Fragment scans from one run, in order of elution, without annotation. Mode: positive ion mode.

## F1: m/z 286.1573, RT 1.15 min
m/e	Relative
284.110	483
270.096	131
242.060	130
240.080	138
229.131	606
229.081	128
228.083	163
227.069	127
226.059	197
216.075	193
215.066	232
214.059	201
212.091	172
199.054	137
190.057	140
186.060	159
183.118	147
178.055	160
175.042	156
174.060	170
163.005	301
155.047	224
152.034	179
150.054	182
148.038	198
140.035	131
137.022	157
134.020	291
133.034	141
127.047	772
123.003	148
120.039	478
110.027	654
107.028	228
95.999	153
70.013	1000

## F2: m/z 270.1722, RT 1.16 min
m/e	Relative
270.172	125
268.128	90
268.098	81
250.084	47
226.061	55
212.121	115
211.117	1000
210.087	52
209.054	65
195.058	68
190.056	61
184.121	136
183.119	620
166.089	66
166.052	53
164.037	68
163.006	51
154.052	69
152.037	72
146.027	46
141.064	159
139.048	73
138.090	67
136.038	71
126.014	54
124.001	95
123.003	959
121.033	61
113.064	63
110.017	73
105.026	47
98.930	49
98.014	186
95.998	58
86.995	118
80.984	54

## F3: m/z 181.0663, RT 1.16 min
m/e	Relative
163.053	35
150.043	43
149.036	23
145.039	42
135.053	149
134.042	83
134.022	25
133.037	1000
132.029	22
126.001	20
125.030	28
123.048	23
122.042	218
121.035	735
120.028	21
109.032	41
108.025	57
107.016	40

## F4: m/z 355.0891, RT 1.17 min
m/e	Relative
164.009	98
163.005	1000
144.992	128
135.006	149
116.991	50

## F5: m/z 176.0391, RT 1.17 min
m/e	Relative
176.039	311
174.059	1000
173.051	97
162.056	51
160.037	44
159.032	53
158.027	76
148.039	381
147.029	86
146.060	132
146.024	195
145.048	61
144.044	297
134.021	181
133.014	580
132.041	149
132.005	37
131.033	285
130.026	230
126.015	133
125.008	49
122.018	38
120.039	92
118.023	95
117.016	89
109.005	41
108.000	355
107.029	182
106.021	59
105.013	39
104.005	43
103.012	43
94.018	49
91.006	44
80.984	220
79.999	182

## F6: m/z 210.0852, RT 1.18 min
m/e	Relative
210.085	1000
208.106	143
208.071	129
194.055	87
192.070	184
190.093	90
190.056	193
177.071	88
176.041	82
166.053	87
164.074	302
164.038	141
162.058	227
154.051	85
151.059	92
150.055	248
150.020	129
149.071	199
148.038	135
147.056	85
140.032	85
138.017	84
136.037	224
135.054	156
134.057	94
134.021	189
128.031	501
126.014	111
123.051	101
123.002	107
122.020	189
110.999	109
108.037	135
95.998	130
83.000	85
80.984	131

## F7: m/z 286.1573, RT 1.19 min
m/e	Relative
284.112	571
284.080	131
270.096	120
242.095	271
240.080	142
229.130	350
229.083	155
228.080	152
216.076	106
215.068	364
212.088	225
200.981	131
200.045	159
186.061	112
176.037	114
175.047	111
174.063	104
172.080	101
164.039	121
162.060	149
160.041	145
155.048	119
152.035	226
144.043	105
135.005	117
134.021	152
127.047	679
123.006	132
122.019	180
120.040	394
112.033	104
110.027	321
108.003	185
107.030	232
98.930	176
70.012	1000

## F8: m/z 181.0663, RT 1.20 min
m/e	Relative
163.052	43
151.050	24
150.043	38
145.039	44
135.053	185
134.042	83
134.023	20
133.037	1000
132.030	26
125.030	29
123.049	29
122.042	275
121.035	891
120.026	30
118.016	26
109.033	52
108.025	64
107.016	62
92.998	20
80.000	22

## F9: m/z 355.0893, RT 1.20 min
m/e	Relative
165.020	27
164.009	90
163.005	1000
144.992	114
135.006	149
123.004	21
116.992	41

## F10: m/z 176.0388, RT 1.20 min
m/e	Relative
176.039	295
174.059	1000
173.052	69
160.042	83
159.032	72
158.026	79
149.042	70
148.040	467
147.031	129
146.059	124
146.023	229
145.045	74
144.044	332
134.021	231
133.038	50
133.014	772
132.041	161
131.033	261
130.026	241
126.016	144
125.006	82
120.039	182
118.023	104
115.013	43
108.001	412
107.028	155
106.022	48
105.014	59
104.004	53
103.009	79
94.020	61
93.010	48
92.002	42
91.008	70
80.984	195
79.999	122

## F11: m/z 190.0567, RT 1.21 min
m/e	Relative
190.057	1000
188.076	69
188.041	48
175.030	35
174.057	65
172.046	44
163.056	40
162.058	252
161.050	38
160.042	119
149.047	36
148.038	124
147.032	235
146.056	40
146.023	282
145.042	44
144.043	100
136.037	46
134.057	55
134.021	121
133.014	110
132.041	52
132.005	37
130.028	49
128.009	39
123.025	40
122.019	129
120.040	103
120.002	35
118.024	98
110.018	77
109.009	41
108.001	109
94.018	48
91.006	38
80.984	83

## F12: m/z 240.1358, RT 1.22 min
m/e	Relative
240.136	1000
238.121	100
193.067	98
192.073	191
191.077	67
188.977	97
180.071	68
179.079	109
178.044	209
176.039	76
170.967	82
165.070	92
164.041	83
163.005	250
152.070	270
150.056	73
146.023	77
137.032	92
136.036	111
135.006	172
133.037	115
126.088	102
124.071	215
123.064	110
123.003	150
122.056	97
122.020	141
120.038	68
116.991	86
110.055	73
108.001	188
98.930	172
98.051	324
96.035	388
86.049	102
83.996	91

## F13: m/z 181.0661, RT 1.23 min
m/e	Relative
181.066	32
164.037	33
163.054	71
151.052	21
150.041	44
149.034	26
147.057	23
147.031	23
145.041	59
135.053	255
134.042	105
134.020	63
133.037	1000
132.029	39
126.002	23
125.031	28
124.009	24
123.048	22
122.042	298
122.019	35
121.035	934
120.027	44
118.022	29
111.012	29
109.032	94
109.004	22
108.025	98
107.017	78
106.021	23
94.017	27
92.996	29
79.999	29

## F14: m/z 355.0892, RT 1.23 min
m/e	Relative
165.020	47
164.009	92
163.005	1000
144.992	125
135.006	148
123.003	42
116.992	41

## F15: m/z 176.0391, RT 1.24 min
m/e	Relative
176.039	185
174.059	1000
173.050	69
160.041	125
159.034	81
158.026	45
157.039	34
148.039	218
147.031	101
146.059	128
146.023	160
145.049	70
144.044	378
136.003	54
134.021	194
133.014	770
132.041	153
132.006	53
131.033	277
130.026	216
126.014	73
125.007	55
120.039	135
118.022	52
117.015	51
109.006	46
108.001	224
107.029	146
106.020	41
105.001	36
103.009	41
95.998	55
92.003	34
91.007	55
80.983	203
80.000	56

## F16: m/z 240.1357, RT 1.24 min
m/e	Relative
240.136	1000
238.081	111
197.099	176
193.069	130
192.071	116
188.977	108
180.070	176
178.050	174
174.059	103
170.965	133
165.070	187
164.037	118
163.005	385
162.059	157
153.069	121
152.953	96
152.069	304
152.034	104
150.055	154
137.026	190
136.038	133
135.005	240
134.021	184
133.038	120
133.011	102
124.071	308
123.003	225
122.019	123
114.998	96
110.053	117
108.001	261
98.930	233
98.050	350
96.034	373
86.048	280
83.995	245

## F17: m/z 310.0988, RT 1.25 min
m/e	Relative
308.167	51
308.131	104
308.093	42
267.127	33
264.100	28
254.081	40
248.067	44
235.084	41
218.096	30
218.057	55
208.070	35
194.055	30
192.070	38
190.062	30
189.072	34
178.057	33
175.054	28
167.048	72
165.069	30
165.021	28
163.007	47
152.035	38
150.020	29
148.038	31
139.048	36
138.018	35
137.025	55
136.023	1000
134.023	35
122.020	32
120.039	67
118.994	32
110.018	58
98.998	37
95.998	47
84.031	28

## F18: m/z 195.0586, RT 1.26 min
m/e	Relative
195.059	310
139.031	69
138.028	1000
123.002	122
110.028	226
108.996	34
83.011	66

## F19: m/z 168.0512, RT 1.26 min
m/e	Relative
168.051	52
166.091	53
166.053	341
153.041	52
152.034	38
150.056	38
149.043	135
148.039	1000
140.033	115
138.018	71
137.009	78
136.040	35
133.015	47
127.003	42
125.036	39
125.004	148
124.035	325
123.995	38
123.028	75
122.020	203
121.036	59
111.001	41
110.017	101
109.010	60
108.001	90
106.020	51
104.005	35
103.009	41
96.004	97
95.003	826
94.019	51
93.023	38
81.009	56
80.984	40
79.005	61
67.000	42

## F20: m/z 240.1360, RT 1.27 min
m/e	Relative
240.135	750
238.119	147
238.082	143
208.070	253
197.101	413
192.070	325
188.978	151
180.071	446
178.056	354
170.965	149
165.071	146
164.037	182
163.005	429
162.059	377
152.951	226
152.067	218
152.035	205
150.055	250
150.018	146
137.023	381
136.038	279
135.053	145
135.006	257
134.022	183
133.013	193
129.027	320
124.071	272
123.004	287
122.018	351
116.992	141
108.001	440
98.929	242
98.051	249
96.034	306
86.048	779
83.995	1000

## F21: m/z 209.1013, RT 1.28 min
m/e	Relative
192.074	128
190.057	596
172.043	123
164.073	178
164.038	125
162.056	186
161.044	240
160.041	618
159.035	364
152.034	144
150.056	136
150.021	95
149.045	121
148.077	157
148.039	250
148.005	145
146.023	185
144.044	101
143.034	123
133.035	132
133.014	109
132.042	108
128.031	99
125.032	182
122.020	154
120.039	108
120.003	115
118.025	98
117.015	147
108.000	96
107.028	114
106.021	135
95.998	1000
91.006	92
86.010	93
80.984	113

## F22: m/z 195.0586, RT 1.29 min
m/e	Relative
195.059	319
139.032	60
138.028	1000
136.037	30
123.002	147
110.028	233
108.997	33
83.011	84
68.992	20

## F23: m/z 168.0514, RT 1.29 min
m/e	Relative
168.050	63
166.054	557
151.056	64
150.057	63
149.044	112
148.040	1000
141.034	55
140.032	153
138.018	98
136.039	62
134.023	63
127.000	127
126.013	62
125.002	536
124.035	460
123.997	63
123.050	55
123.027	198
123.001	53
122.019	292
121.035	155
120.038	85
111.001	78
110.017	205
109.008	98
107.013	62
106.020	131
103.007	78
96.004	83
95.002	654
94.017	112
91.006	99
82.017	78
81.020	63
80.984	61
79.003	67

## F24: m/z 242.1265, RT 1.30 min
m/e	Relative
240.137	312
240.100	106
208.071	169
198.098	101
197.100	490
194.087	98
180.069	334
177.075	91
176.039	90
164.036	160
163.055	132
162.059	245
153.066	116
152.064	94
152.039	92
150.055	113
149.025	153
147.031	99
140.033	90
137.028	324
134.057	129
134.022	285
133.013	168
129.025	381
123.003	981
122.019	374
116.944	226
110.053	171
110.015	113
109.007	251
108.000	971
98.929	523
98.051	407
94.019	89
86.048	759
83.996	1000

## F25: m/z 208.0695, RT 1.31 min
m/e	Relative
208.071	138
206.091	306
206.054	166
190.058	765
178.053	124
172.043	145
165.032	152
164.074	228
164.038	161
162.056	142
162.021	118
161.043	129
160.041	1000
159.033	771
150.056	179
149.046	123
148.076	112
148.040	418
148.003	212
147.032	135
146.023	229
144.043	245
136.037	129
134.022	325
133.038	107
133.015	158
132.041	154
128.032	177
125.030	189
122.018	116
120.004	140
118.024	169
117.016	209
108.001	232
107.028	193
95.998	646

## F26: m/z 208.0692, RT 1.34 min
m/e	Relative
208.070	194
206.089	346
206.055	184
190.056	442
188.079	139
178.054	180
165.028	120
164.073	179
164.037	217
162.059	243
162.021	125
161.042	168
160.042	1000
159.034	521
150.985	310
150.056	260
148.075	175
148.040	414
147.031	190
146.024	266
144.044	182
136.038	202
134.021	263
133.036	240
133.014	122
132.041	238
128.032	235
125.031	133
122.020	298
118.022	184
117.016	173
108.000	112
107.029	294
106.021	112
95.998	586
80.984	106

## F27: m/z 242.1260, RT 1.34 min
m/e	Relative
240.135	157
240.096	81
226.057	78
197.098	140
194.051	76
180.069	79
165.019	93
163.055	81
162.057	68
152.062	83
151.045	113
150.053	73
150.020	66
138.023	85
137.028	157
136.037	121
134.058	163
134.021	97
133.037	89
133.014	97
126.015	135
124.038	86
123.004	624
122.019	270
116.944	155
108.037	70
108.000	1000
98.929	251
98.050	468
96.035	134
94.019	67
86.048	137
84.032	109
83.995	150
80.984	69
70.012	153

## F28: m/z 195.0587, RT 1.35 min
m/e	Relative
195.058	291
139.031	59
138.028	1000
136.038	23
124.000	22
123.002	140
110.028	246
108.996	44
83.011	69

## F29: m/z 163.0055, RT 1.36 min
m/e	Relative
163.006	70
161.078	65
161.038	80
149.047	113
148.039	261
147.031	98
146.054	60
146.023	287
145.041	239
136.036	265
136.004	63
135.056	112
135.029	166
135.006	279
134.022	500
133.037	398
124.038	98
122.018	157
120.040	135
120.012	169
118.023	86
117.015	148
116.990	292
110.017	253
109.009	181
107.999	118
107.028	63
106.021	124
104.999	64
95.003	161
94.018	58
93.011	305
91.008	147
89.994	135
88.990	1000
80.000	68

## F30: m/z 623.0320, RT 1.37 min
m/e	Relative
623.032	1000
620.224	47
558.013	262
541.003	85
540.002	886
477.984	314
475.988	204
455.981	172
415.965	105
413.966	98
393.959	183
353.940	42
351.945	61
331.937	69
291.919	42
289.926	42
267.115	44
163.005	106

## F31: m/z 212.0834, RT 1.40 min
m/e	Relative
210.119	140
210.083	308
199.071	264
196.032	201
195.057	155
192.074	195
178.057	178
171.060	137
168.066	135
167.038	194
165.022	195
164.073	580
164.037	154
152.034	459
151.057	190
150.986	1000
150.933	204
150.054	389
150.019	161
149.071	196
146.024	137
140.033	166
137.023	156
136.038	610
135.052	193
134.021	167
128.031	155
126.018	222
124.035	214
123.049	234
122.018	252
121.024	175
120.039	154
107.028	523
95.998	211
91.006	165

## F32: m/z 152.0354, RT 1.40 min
m/e	Relative
152.036	489
150.092	260
150.057	372
150.021	138
137.046	528
136.037	125
135.055	514
135.028	154
134.021	641
133.040	107
133.011	136
126.013	142
124.035	206
123.995	116
123.050	262
123.028	118
122.043	178
122.020	251
121.033	288
120.038	153
118.011	133
110.052	141
110.017	1000
109.033	361
109.010	507
108.025	522
107.019	554
106.021	533
95.998	146
94.009	204
92.997	185
92.001	192
81.006	108
80.984	226
79.999	345
79.003	229

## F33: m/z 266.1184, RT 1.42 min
m/e	Relative
266.121	23
221.103	49
208.042	103
207.038	953
164.009	92
163.005	1000
144.992	147
136.006	22
135.006	174
124.000	24
116.991	54
95.998	73
88.990	22

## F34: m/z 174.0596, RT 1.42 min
m/e	Relative
174.059	1000
172.044	38
161.050	20
160.032	28
159.055	39
159.032	82
158.028	20
157.042	22
156.043	17
148.040	54
147.063	27
146.060	107
146.025	32
145.049	48
144.044	382
143.037	21
134.020	32
133.037	19
133.015	35
132.039	45
131.033	189
130.026	149
125.007	63
120.040	63
118.025	37
117.016	57
108.001	47
107.029	128
106.021	24
103.009	27
96.000	21
94.018	41
93.010	48
92.002	44
91.008	17
80.983	110

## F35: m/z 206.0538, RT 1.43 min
m/e	Relative
206.053	247
204.074	239
204.039	109
190.057	65
188.040	211
179.060	81
178.055	1000
176.039	91
164.036	78
163.028	121
163.005	177
162.057	169
162.021	192
161.043	73
160.042	654
158.025	73
150.056	93
149.042	100
148.040	374
147.031	114
146.023	138
135.005	98
134.056	66
134.022	266
133.038	147
132.041	237
131.031	98
130.026	95
120.039	98
117.016	149
116.008	80
115.012	74
108.000	93
107.029	66
103.010	70
95.999	89

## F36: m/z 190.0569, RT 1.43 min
m/e	Relative
190.057	1000
188.078	109
188.043	93
174.058	111
174.023	76
173.042	64
172.044	100
164.037	88
162.057	195
161.045	91
160.040	320
159.031	87
149.042	65
148.040	204
147.032	730
146.047	85
146.024	419
144.044	68
136.039	139
134.056	66
134.022	78
133.014	72
132.041	93
131.031	86
130.026	63
123.998	60
123.028	74
122.019	87
121.044	63
120.040	166
118.023	97
117.016	73
115.012	91
108.001	111
91.007	75
80.984	192

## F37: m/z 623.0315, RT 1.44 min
m/e	Relative
623.033	1000
558.016	309
541.007	82
540.002	906
477.983	360
475.986	218
457.977	56
455.980	139
415.961	127
413.965	104
395.956	43
393.957	148
353.945	48
351.945	72
331.937	103
289.923	49
287.928	42
163.005	190

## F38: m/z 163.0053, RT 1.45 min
m/e	Relative
163.008	69
161.036	84
149.047	99
148.041	131
147.030	51
147.006	80
146.023	75
145.041	43
136.039	94
135.007	186
134.043	36
134.020	96
133.038	53
133.014	80
131.034	38
123.004	164
122.019	56
120.041	46
120.008	66
119.008	111
118.023	136
117.015	43
116.991	173
110.015	36
108.001	62
107.004	72
106.021	64
104.997	65
95.997	59
95.003	76
94.020	36
93.011	40
91.007	276
89.994	63
88.991	1000
79.005	81

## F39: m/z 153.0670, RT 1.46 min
m/e	Relative
153.069	72
151.090	43
139.027	36
137.044	100
136.056	82
136.037	39
135.053	1000
134.023	164
133.037	105
126.034	38
126.015	37
125.031	171
124.037	35
123.999	36
123.050	164
123.023	57
122.043	114
122.018	64
121.034	83
120.027	67
119.018	78
118.012	57
110.016	190
109.033	467
109.012	49
108.025	260
107.016	398
106.022	91
95.014	42
94.005	85
92.999	75
92.003	58
91.005	36
82.013	35
79.999	74
79.003	38

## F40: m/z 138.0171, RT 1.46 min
m/e	Relative
138.016	108
136.037	34
124.022	58
123.026	69
121.006	111
120.003	1000
111.996	425
110.017	58
109.011	48
107.999	28
96.021	20
95.998	517
95.011	25
93.982	211
93.011	42
92.005	62
91.005	23
75.968	32
67.996	24

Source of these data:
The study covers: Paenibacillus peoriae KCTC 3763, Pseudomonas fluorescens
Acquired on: impact HD
Extract: 50% methanol in water
Material: ground coffee culture extract
Time: day 0
Study: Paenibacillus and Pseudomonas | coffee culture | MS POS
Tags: Coffee, Microbial culture
